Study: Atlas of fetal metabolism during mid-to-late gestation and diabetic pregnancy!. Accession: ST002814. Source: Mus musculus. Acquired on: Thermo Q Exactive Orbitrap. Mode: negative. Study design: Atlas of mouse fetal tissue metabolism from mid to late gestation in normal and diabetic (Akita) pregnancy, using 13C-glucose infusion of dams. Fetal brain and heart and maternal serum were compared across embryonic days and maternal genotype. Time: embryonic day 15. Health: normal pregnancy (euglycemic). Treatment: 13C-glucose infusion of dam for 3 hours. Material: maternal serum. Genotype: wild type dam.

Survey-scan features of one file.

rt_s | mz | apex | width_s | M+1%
653 | 338.9871 | 2.7e4 | 31 | -
653 | 253.9839 | 2.3e4 | 27 | -
653 | 408.9537 | 2.3e4 | 20 | -
653 | 117.0541 | 2.2e4 | 427 | -
653 | 211.1050 | 1.5e4 | 14 | -
653 | 430.9232 | 1.4e4 | 17 | -
653 | 250.9561 | 1.2e4 | 28 | -
653 | 121.0391 | 1.1e4 | 79 | -
653 | 369.0657 | 1.1e4 | 14 | -
656 | 234.9824 | 7.4e4 | 34 | 26
656 | 345.0774 | 6.6e4 | 17 | -
656 | 332.9588 | 3.6e4 | 34 | 33
656 | 332.9469 | 3.6e4 | 31 | 31
656 | 346.0804 | 2.7e4 | 17 | -
656 | 367.0591 | 2.7e4 | 17 | -
656 | 443.0537 | 2.1e4 | 14 | -
656 | 424.0876 | 1.8e4 | 28 | -
656 | 94.9544 | 1.6e4 | 171 | -
656 | 274.9752 | 1.4e4 | 32 | -
660 | 131.0809 | 3.2e5 | 24 | 7
660 | 251.0402 | 6.3e4 | 21 | -
660 | 273.0222 | 1.9e4 | 17 | -
660 | 246.9903 | 1.8e4 | 21 | -
660 | 271.0216 | 1.8e4 | 14 | -
660 | 161.0918 | 1.6e4 | 17 | -
660 | 267.0053 | 1.4e4 | 14 | -
660 | 370.9982 | 1.2e4 | 14 | -
663 | 189.0718 | 4.2e4 | 21 | -
663 | 171.0735 | 3.2e4 | 24 | -
663 | 205.0495 | 2.6e4 | 21 | -
663 | 251.0275 | 1.8e4 | 17 | -
663 | 184.9938 | 1.1e4 | 46 | -
667 | 182.9456 | 2.4e4 | 39 | -
667 | 254.9118 | 1.7e4 | 66 | -
667 | 155.1062 | 1.3e4 | 374 | -
667 | 386.1803 | 1.1e4 | 89 | -
667 | 169.0857 | 1.0e4 | 14 | -
667 | 94.9758 | 1.0e4 | 112 | -
674 | 182.9378 | 7.9e4 | 21 | -
674 | 187.1188 | 3.3e4 | 21 | -
674 | 190.9462 | 2.8e4 | 31 | -
677 | 182.9990 | 2.0e4 | 25 | -
677 | 198.9161 | 1.3e4 | 82 | -
681 | 159.1123 | 1.7e5 | 25 | 7
681 | 386.0319 | 7.6e4 | 21 | -
681 | 279.0716 | 7.2e4 | 25 | -
681 | 199.1048 | 4.2e4 | 25 | -
681 | 217.1030 | 2.9e4 | 21 | -
681 | 243.0950 | 2.7e4 | 21 | -
681 | 301.0535 | 2.6e4 | 25 | -
681 | 233.0807 | 2.2e4 | 25 | -
681 | 279.0595 | 1.6e4 | 18 | -
681 | 373.1087 | 1.3e4 | 14 | -
681 | 169.0855 | 1.2e4 | 32 | -
684 | 174.9454 | 7.7e4 | 92 | -
684 | 204.9370 | 2.2e4 | 83 | -
684 | 265.0772 | 1.9e4 | 18 | -
684 | 299.0525 | 1.5e4 | 21 | -
684 | 305.0693 | 1.3e4 | 18 | -
684 | 295.0363 | 1.2e4 | 28 | -
684 | 257.0958 | 1.2e4 | 18 | -
688 | 118.9499 | 8.0e4 | 60 | -
688 | 94.9914 | 7.8e4 | 65 | -
688 | 240.8696 | 6.8e4 | 21 | -
688 | 237.8699 | 5.0e4 | 25 | -
688 | 238.8689 | 4.6e4 | 21 | -
688 | 234.8709 | 4.1e4 | 21 | -
688 | 162.8918 | 3.9e4 | 25 | -
688 | 248.0222 | 3.3e4 | 21 | -
688 | 242.8715 | 2.7e4 | 21 | -
688 | 159.8924 | 2.6e4 | 25 | -
688 | 236.8691 | 2.6e4 | 21 | -
688 | 239.8702 | 2.4e4 | 21 | -
688 | 105.9343 | 2.4e4 | 231 | -
688 | 156.8933 | 2.3e4 | 21 | -
688 | 160.8910 | 2.3e4 | 25 | -
688 | 164.8938 | 2.0e4 | 21 | -
688 | 161.8924 | 1.8e4 | 21 | -
688 | 231.9480 | 1.6e4 | 99 | -
688 | 158.8916 | 1.4e4 | 25 | -
688 | 160.9476 | 1.3e4 | 70 | -
691 | 123.9448 | 2.2e4 | 109 | -
691 | 134.9714 | 1.9e4 | 49 | -
691 | 94.9690 | 1.8e4 | 62 | -
691 | 238.9092 | 1.4e4 | 50 | -
691 | 204.0320 | 1.1e4 | 18 | -
695 | 122.9659 | 1.3e5 | 63 | -
695 | 136.9480 | 4.8e4 | 56 | -
695 | 180.9566 | 4.0e4 | 43 | 15
695 | 174.9163 | 1.7e4 | 50 | -
695 | 258.8907 | 1.5e4 | 43 | -
695 | 236.9203 | 1.3e4 | 46 | -
695 | 312.0098 | 1.1e4 | 39 | -
695 | 214.9382 | 1.1e4 | 42 | -
695 | 194.9507 | 1.1e4 | 36 | -
695 | 134.9238 | 1.0e4 | 53 | -
698 | 156.9415 | 9.3e4 | 49 | -
698 | 158.9424 | 7.8e4 | 56 | -
698 | 188.9379 | 7.7e4 | 46 | -
698 | 184.9663 | 6.7e4 | 63 | -
698 | 206.0453 | 5.4e4 | 66 | -
698 | 176.9406 | 4.4e4 | 49 | 16
698 | 224.9144 | 4.3e4 | 49 | -
698 | 250.9466 | 4.0e4 | 56 | -
698 | 222.9139 | 4.0e4 | 39 | -
698 | 192.9181 | 3.9e4 | 46 | -
698 | 152.9254 | 3.6e4 | 56 | -
698 | 228.9307 | 3.3e4 | 36 | -
698 | 204.9118 | 3.1e4 | 49 | -
698 | 196.9274 | 2.9e4 | 56 | -
698 | 254.9181 | 2.4e4 | 46 | -
698 | 180.9508 | 2.3e4 | 60 | -
698 | 286.0120 | 2.3e4 | 56 | -
698 | 246.9286 | 2.2e4 | 32 | -
698 | 194.9389 | 2.1e4 | 46 | -
698 | 148.9603 | 1.8e4 | 49 | -
698 | 314.8851 | 1.6e4 | 49 | -
698 | 260.8911 | 1.4e4 | 39 | -
698 | 158.9744 | 1.4e4 | 46 | -
698 | 290.0281 | 1.3e4 | 49 | -
698 | 264.9072 | 1.2e4 | 39 | -
698 | 172.9159 | 1.2e4 | 43 | -
698 | 307.9941 | 1.2e4 | 32 | -
698 | 244.9046 | 1.1e4 | 32 | -
698 | 242.9127 | 1.1e4 | 36 | -
702 | 94.9914 | 8.6e4 | 14 | -
702 | 140.9640 | 8.1e4 | 49 | 13
702 | 140.9765 | 5.1e4 | 56 | -
702 | 136.9605 | 4.7e4 | 56 | -
702 | 320.8940 | 1.8e4 | 28 | -
702 | 268.0701 | 1.6e4 | 46 | -
702 | 132.9827 | 1.4e4 | 39 | -
702 | 305.0614 | 1.4e4 | 18 | -
702 | 280.9024 | 1.2e4 | 35 | -
702 | 240.8887 | 1.1e4 | 43 | -
702 | 272.0177 | 1.1e4 | 43 | -
702 | 294.9035 | 1.0e4 | 49 | -
706 | 183.0278 | 9.8e4 | 88 | -
706 | 231.9909 | 9.5e4 | 25 | -
706 | 328.9236 | 3.3e4 | 56 | -
706 | 185.0262 | 3.2e4 | 109 | -
706 | 138.9399 | 2.6e4 | 63 | -
706 | 206.9485 | 2.5e4 | 60 | -
706 | 182.9785 | 2.4e4 | 67 | -
706 | 394.0762 | 2.1e4 | 25 | -
706 | 300.9015 | 1.2e4 | 43 | -
709 | 153.0653 | 5.4e4 | 31 | -
709 | 323.1445 | 2.1e4 | 24 | -
713 | 182.8958 | 6.9e4 | 31 | -
713 | 285.0370 | 4.4e4 | 43 | -
713 | 265.0444 | 3.2e4 | 17 | -
713 | 269.0598 | 2.5e4 | 36 | -
713 | 182.9431 | 2.5e4 | 30 | -
713 | 281.0209 | 2.4e4 | 14 | -
713 | 135.0547 | 1.4e4 | 21 | -
716 | 182.9373 | 8.6e4 | 38 | -
716 | 287.0379 | 5.0e4 | 36 | -
716 | 243.0802 | 4.3e4 | 40 | -
716 | 291.0540 | 4.1e4 | 40 | -
716 | 212.0876 | 2.6e4 | 36 | -
716 | 205.0851 | 1.9e4 | 39 | -
716 | 182.9759 | 1.9e4 | 221 | -
716 | 94.9688 | 1.8e4 | 136 | -
716 | 204.0881 | 1.7e4 | 33 | -
716 | 453.1231 | 1.7e4 | 33 | -
716 | 437.1457 | 1.5e4 | 26 | -
719 | 219.0649 | 1.4e5 | 36 | -
719 | 145.0495 | 1.1e5 | 13 | -
719 | 251.0613 | 8.3e4 | 33 | -
719 | 246.9906 | 6.2e4 | 23 | -
719 | 281.0298 | 4.4e4 | 29 | -
719 | 264.9509 | 4.0e4 | 109 | -
719 | 267.0355 | 2.6e4 | 33 | -
719 | 356.8963 | 2.3e4 | 53 | -
719 | 455.1247 | 1.6e4 | 26 | -
719 | 363.0198 | 1.6e4 | 23 | -
719 | 360.0965 | 1.5e4 | 23 | -
719 | 171.0761 | 1.4e4 | 295 | -
719 | 196.8932 | 1.3e4 | 30 | -
719 | 531.1062 | 1.2e4 | 20 | -
723 | 265.0560 | 5.2e5 | 29 | 7
723 | 237.1233 | 3.8e5 | 381 | 13
723 | 229.0792 | 2.3e5 | 26 | 8
723 | 145.0903 | 1.8e5 | 16 | -
723 | 145.1025 | 1.5e5 | 19 | -
723 | 243.0739 | 1.3e5 | 23 | -
723 | 433.1427 | 1.2e5 | 23 | 13
723 | 145.0790 | 1.2e5 | 16 | -
723 | 459.2767 | 9.9e4 | 19 | 31
723 | 411.1484 | 8.4e4 | 26 | 24
723 | 481.2708 | 7.7e4 | 19 | 16
723 | 145.0885 | 6.4e4 | 16 | -
723 | 308.0562 | 6.3e4 | 89 | -
723 | 329.1581 | 6.1e4 | 19 | -
723 | 269.0720 | 5.6e4 | 33 | -
723 | 145.1082 | 5.4e4 | 23 | -
723 | 419.1482 | 5.0e4 | 26 | -
723 | 499.2689 | 4.8e4 | 19 | -
723 | 413.1302 | 4.4e4 | 33 | -
723 | 145.0863 | 3.9e4 | 23 | -
723 | 385.0144 | 3.8e4 | 29 | -
723 | 359.0932 | 3.4e4 | 29 | -
723 | 145.0845 | 3.2e4 | 23 | -
723 | 343.0330 | 3.0e4 | 26 | -
723 | 579.2354 | 2.9e4 | 23 | -
723 | 165.0627 | 2.7e4 | 26 | -
723 | 476.1431 | 2.6e4 | 26 | -
723 | 201.0633 | 2.6e4 | 26 | -
723 | 449.1172 | 2.6e4 | 19 | -
723 | 595.2129 | 2.5e4 | 23 | -
723 | 195.0498 | 2.3e4 | 36 | -
723 | 145.1125 | 2.3e4 | 20 | -
723 | 349.0294 | 2.3e4 | 29 | -
723 | 581.2167 | 2.2e4 | 26 | -
723 | 369.1506 | 2.1e4 | 19 | -
723 | 251.9617 | 1.9e4 | 30 | -
723 | 114.9564 | 1.6e4 | 411 | -
723 | 285.0149 | 1.6e4 | 19 | -
723 | 565.2395 | 1.6e4 | 16 | -
723 | 527.0866 | 1.5e4 | 13 | -
723 | 286.9328 | 1.5e4 | 26 | -
723 | 146.0443 | 1.4e4 | 276 | -
723 | 524.9829 | 1.3e4 | 29 | -
723 | 387.1510 | 1.3e4 | 26 | -
723 | 435.1218 | 1.2e4 | 19 | -
723 | 137.0340 | 1.1e4 | 319 | -
723 | 338.8856 | 1.1e4 | 36 | -
723 | 137.0259 | 1.1e4 | 332 | -
723 | 132.9656 | 1.0e4 | 283 | -
726 | 319.0620 | 3.9e5 | 29 | 10
726 | 169.0967 | 2.8e5 | 36 | 10
726 | 331.1822 | 2.3e5 | 26 | 23
726 | 291.2027 | 2.0e5 | 19 | 14
726 | 146.0938 | 1.4e5 | 23 | -
726 | 353.1767 | 1.3e5 | 26 | 14
726 | 347.1597 | 1.2e5 | 26 | 15
726 | 182.9908 | 9.8e4 | 64 | -
726 | 356.1848 | 7.6e4 | 26 | -
726 | 345.0582 | 7.4e4 | 29 | -
726 | 117.9270 | 7.2e4 | 42 | -
726 | 371.1746 | 7.0e4 | 26 | 22
726 | 154.0604 | 6.5e4 | 29 | -
726 | 216.9270 | 6.2e4 | 86 | -
726 | 397.1661 | 5.3e4 | 26 | -
726 | 334.1404 | 5.0e4 | 29 | -
726 | 427.1257 | 4.9e4 | 26 | -
726 | 423.0355 | 4.5e4 | 23 | -
726 | 245.0533 | 4.3e4 | 26 | -
726 | 479.2757 | 4.2e4 | 19 | -
726 | 475.2539 | 4.2e4 | 19 | -
726 | 515.2459 | 4.2e4 | 19 | -
726 | 114.9325 | 3.2e4 | 36 | -
726 | 199.0683 | 3.0e4 | 26 | -
726 | 184.9511 | 2.7e4 | 86 | -
726 | 457.0181 | 2.5e4 | 29 | -
726 | 285.0918 | 2.5e4 | 23 | -
726 | 591.1235 | 2.5e4 | 16 | -
726 | 425.0240 | 2.1e4 | 26 | -
726 | 118.9253 | 2.0e4 | 33 | -
726 | 381.2014 | 2.0e4 | 174 | -
726 | 521.2632 | 1.9e4 | 16 | -
726 | 325.1829 | 1.9e4 | 298 | -
726 | 601.2299 | 1.9e4 | 13 | -
726 | 181.0576 | 1.8e4 | 23 | -
726 | 545.2468 | 1.8e4 | 19 | -
726 | 344.0618 | 1.8e4 | 23 | -
726 | 497.2448 | 1.7e4 | 13 | -
726 | 185.0284 | 1.7e4 | 37 | -
726 | 367.0402 | 1.6e4 | 26 | -
726 | 143.0810 | 1.6e4 | 29 | -
726 | 100.9320 | 1.6e4 | 16 | -
726 | 156.0651 | 1.5e4 | 394 | -
726 | 429.1584 | 1.3e4 | 19 | -
726 | 475.1334 | 1.2e4 | 20 | -
726 | 139.0054 | 1.2e4 | 36 | -
726 | 615.0920 | 1.1e4 | 19 | -
726 | 141.0655 | 1.1e4 | 19 | -
729 | 343.9934 | 4.2e5 | 29 | 9
729 | 145.1152 | 2.5e5 | 19 | 6
729 | 145.1425 | 1.6e5 | 19 | -
729 | 241.0849 | 1.1e5 | 29 | -
729 | 351.1814 | 6.2e4 | 26 | -
729 | 325.1604 | 5.7e4 | 26 | -
729 | 115.9191 | 5.3e4 | 29 | -
729 | 167.0561 | 4.7e4 | 427 | -
729 | 195.9043 | 4.5e4 | 56 | -
729 | 340.1824 | 4.0e4 | 26 | -
729 | 245.0222 | 3.9e4 | 26 | -
729 | 427.0064 | 3.5e4 | 33 | -
729 | 293.1748 | 3.4e4 | 292 | -
729 | 278.9195 | 3.3e4 | 43 | -
729 | 327.0477 | 2.8e4 | 29 | -
729 | 270.0069 | 2.7e4 | 23 | -
729 | 447.0063 | 2.6e4 | 29 | -
729 | 188.0916 | 1.8e4 | 33 | -
729 | 377.1604 | 1.8e4 | 19 | -
729 | 226.1073 | 1.5e4 | 77 | -
729 | 201.0322 | 1.4e4 | 19 | -
729 | 316.8887 | 1.4e4 | 39 | -
729 | 397.0390 | 1.4e4 | 36 | -
729 | 260.9090 | 1.4e4 | 151 | -
729 | 196.9020 | 1.3e4 | 32 | -
729 | 217.0148 | 1.2e4 | 56 | -
729 | 595.0932 | 1.2e4 | 16 | -
729 | 185.0766 | 1.2e4 | 19 | -
729 | 380.1749 | 1.0e4 | 26 | -
732 | 223.0867 | 5.6e4 | 36 | -
732 | 118.0493 | 4.8e4 | 60 | -
732 | 445.0174 | 1.7e4 | 26 | -
732 | 417.1530 | 1.7e4 | 29 | -
732 | 301.0639 | 1.7e4 | 36 | -
732 | 169.0856 | 1.2e4 | 74 | -
732 | 220.0684 | 1.2e4 | 26 | -
732 | 126.0544 | 1.1e4 | 318 | -
732 | 235.1201 | 1.0e4 | 116 | -
736 | 194.9044 | 3.0e5 | 63 | -
736 | 203.0873 | 1.6e5 | 40 | -
736 | 182.8983 | 8.6e4 | 50 | -
736 | 138.9860 | 4.2e4 | 119 | -
736 | 184.9876 | 3.3e4 | 74 | -
736 | 200.9417 | 2.3e4 | 129 | -
736 | 143.9139 | 2.3e4 | 73 | -
736 | 192.9101 | 1.7e4 | 53 | -
736 | 293.0778 | 1.3e4 | 19 | -
739 | 184.8943 | 2.8e4 | 50 | -
739 | 182.9976 | 2.5e4 | 67 | -
739 | 199.0964 | 1.3e4 | 316 | -
739 | 389.0221 | 1.1e4 | 29 | -
742 | 363.1724 | 2.9e4 | 16 | -
742 | 272.8822 | 2.1e4 | 147 | -
742 | 309.0517 | 1.8e4 | 13 | -
742 | 272.9913 | 1.4e4 | 26 | -
742 | 141.0905 | 1.1e4 | 229 | -
745 | 341.1903 | 1.1e5 | 19 | 11
745 | 173.0804 | 3.5e4 | 16 | -
745 | 341.1779 | 2.9e4 | 16 | -
745 | 173.0934 | 2.7e4 | 27 | -
745 | 182.9462 | 2.6e4 | 30 | -
745 | 184.9344 | 2.3e4 | 26 | -
745 | 357.1552 | 1.9e4 | 16 | -
745 | 319.2085 | 1.8e4 | 20 | -
748 | 173.1289 | 6.2e4 | 27 | -
748 | 380.9041 | 1.5e4 | 101 | -
748 | 302.9270 | 1.2e4 | 108 | -
748 | 453.0304 | 1.2e4 | 30 | -
752 | 94.9914 | 1.2e5 | 49 | -
752 | 407.0471 | 1.8e4 | 27 | -
752 | 293.0498 | 1.6e4 | 30 | -
752 | 347.0681 | 1.4e4 | 27 | -
752 | 241.0010 | 1.2e4 | 17 | -
752 | 667.4301 | 1.1e4 | 13 | -
755 | 347.2146 | 4.9e5 | 20 | 15
755 | 369.1963 | 4.8e5 | 24 | 15
755 | 521.3253 | 2.6e5 | 20 | 22
755 | 271.0804 | 1.5e5 | 30 | 7
755 | 174.1005 | 1.4e5 | 24 | 13
755 | 229.0606 | 9.6e4 | 27 | 10
755 | 182.9872 | 9.1e4 | 101 | -
755 | 391.1784 | 8.4e4 | 24 | 18
755 | 178.0583 | 8.3e4 | 30 | -
755 | 182.9545 | 8.2e4 | 119 | -
755 | 384.1907 | 8.0e4 | 30 | 15
755 | 156.0762 | 7.1e4 | 24 | -
755 | 543.3093 | 6.9e4 | 20 | -
755 | 445.1912 | 6.9e4 | 24 | 15
755 | 373.0644 | 5.6e4 | 30 | 14
755 | 695.4368 | 4.7e4 | 17 | 34
755 | 211.0588 | 4.4e4 | 30 | -
755 | 467.1736 | 4.3e4 | 24 | -
755 | 385.1603 | 3.5e4 | 24 | -
755 | 565.2912 | 3.2e4 | 20 | -
755 | 451.0415 | 2.9e4 | 30 | -
755 | 184.9513 | 2.6e4 | 179 | -
755 | 619.3023 | 2.4e4 | 20 | -
755 | 558.3014 | 2.1e4 | 20 | -
755 | 583.3255 | 1.8e4 | 17 | -
755 | 489.1560 | 1.7e4 | 24 | -
755 | 475.1611 | 1.6e4 | 17 | -
755 | 717.4192 | 1.6e4 | 14 | -
755 | 641.2862 | 1.6e4 | 14 | -
755 | 176.1133 | 1.6e4 | 21 | -
755 | 295.0413 | 1.5e4 | 34 | -
755 | 309.0270 | 1.5e4 | 24 | -
755 | 372.0681 | 1.5e4 | 24 | -
755 | 547.1754 | 1.2e4 | 14 | -
755 | 273.0598 | 1.2e4 | 24 | -
755 | 395.0461 | 1.1e4 | 24 | -
758 | 213.0830 | 1.1e5 | 27 | 8
758 | 293.0621 | 1.1e5 | 33 | 9
758 | 235.0777 | 1.0e5 | 34 | 8
758 | 173.0776 | 8.7e4 | 21 | -
758 | 257.0857 | 7.7e4 | 30 | -
758 | 173.1627 | 6.6e4 | 27 | -
758 | 251.0931 | 3.5e4 | 27 | -
758 | 173.1092 | 3.3e4 | 27 | -
758 | 355.0540 | 3.2e4 | 30 | -
758 | 391.1658 | 3.0e4 | 24 | -
758 | 362.1465 | 2.9e4 | 30 | -
758 | 385.1715 | 2.6e4 | 21 | -
758 | 455.0128 | 2.1e4 | 34 | -
